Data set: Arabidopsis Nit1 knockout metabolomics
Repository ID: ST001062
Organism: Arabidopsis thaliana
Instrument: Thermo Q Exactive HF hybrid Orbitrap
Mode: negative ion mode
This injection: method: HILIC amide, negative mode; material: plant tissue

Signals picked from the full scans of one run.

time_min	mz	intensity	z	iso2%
11.89	101.0232	9.7e5	-	-
11.89	96.9685	3.7e5	-	-
11.90	112.9846	4.6e5	-	-
11.91	128.0342	1.6e6	-	-
11.97	132.8668	3.4e5	-	-
12.01	187.8604	2.1e6	-	-
12.02	96.9684	3.6e5	-	-
12.08	168.8863	1.3e6	-	-
12.08	275.9974	3.3e5	-	-
12.15	96.9684	3.3e5	-	-
12.16	146.9377	2.9e5	-	-
12.19	101.0232	9.0e5	-	-
12.20	189.8575	1.4e6	-	-
12.26	168.8863	1.1e6	-	-
12.26	96.9684	3.0e5	-	-
12.30	133.0132	1.1e6	-	-
12.33	128.0342	1.7e6	-	-
12.33	132.8668	3.0e5	-	-
12.36	128.0342	1.6e6	-	-
12.43	132.8668	3.0e5	-	-
12.43	161.0447	2.8e5	-	-
12.44	128.0342	1.8e6	-	-
12.45	96.9684	2.7e5	-	-
12.48	128.0343	1.7e6	-	-
12.56	112.9846	5.3e5	-	-
12.64	133.0132	1.1e6	-	-
12.67	101.0233	6.3e5	-	-
12.68	112.9845	5.6e5	-	-
12.68	162.9390	3.5e5	-	-
12.74	168.8863	7.4e5	-	-
12.76	112.9846	5.1e5	-	-
12.88	101.0232	7.2e5	-	-
12.88	162.9390	4.4e5	-	-
13.00	101.0232	7.6e5	-	-
13.00	162.9390	4.9e5	-	-
13.04	168.8863	4.9e5	-	-
13.08	133.0132	1.3e6	-	-
13.08	162.9391	5.2e5	-	-
13.14	168.8862	4.4e5	-	-
13.17	112.9846	4.5e5	-	-
